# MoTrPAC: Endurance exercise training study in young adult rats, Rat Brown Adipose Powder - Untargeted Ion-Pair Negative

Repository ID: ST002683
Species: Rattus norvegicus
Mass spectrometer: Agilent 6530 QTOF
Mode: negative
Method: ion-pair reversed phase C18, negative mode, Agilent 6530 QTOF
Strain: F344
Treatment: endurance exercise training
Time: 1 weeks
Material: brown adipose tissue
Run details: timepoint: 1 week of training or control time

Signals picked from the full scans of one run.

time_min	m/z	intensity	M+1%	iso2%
16.04	670.330	6.5e4	32	8
16.05	778.597	2.4e5	48	12
16.07	255.233	2.7e6	17	2
16.07	511.474	2.2e5	34	7
16.07	533.455	6.7e4	40	8
16.07	860.600	2.2e4	50	14
16.07	863.574	1.6e4	47	15
16.09	337.236	8.9e4	23	3
16.09	340.211	8.7e4	21	3
16.10	755.307	3.1e4	30	9
16.12	840.285	3.9e4	33	11
16.12	1010.240	1.9e4	32	-
16.14	146.966	5.1e4	-	-
16.14	925.262	2.5e4	34	12
16.17	1095.217	1.4e4	34	-
16.19	331.264	2.8e5	25	4
16.19	416.242	1.6e4	23	7
16.19	669.458	1.3e4	-	-
16.20	281.249	2.3e6	19	2
16.20	563.504	1.7e5	44	9
16.20	804.612	3.6e4	56	16
16.20	635.501	2.1e4	51	12
16.22	366.226	1.1e5	19	4
16.22	363.252	8.5e4	22	4
16.22	585.486	7.7e4	39	9
16.22	448.229	1.3e4	29	-
16.30	124.984	1.1e5	-	-
16.30	464.315	3.6e4	31	6
16.35	269.249	1.7e4	22	-
16.40	623.350	2.0e4	34	15
16.44	599.368	2.2e4	28	7
16.45	307.264	8.4e4	23	3
16.45	470.262	2.7e4	32	15
16.54	269.249	4.4e4	17	-
16.55	978.594	5.2e4	63	20
16.55	915.599	2.6e4	62	21
16.57	911.764	1.2e4	9	-
16.59	982.993	8.5e5	22	4
16.59	980.018	3.2e5	24	4
16.75	59.015	1.3e4	-	-
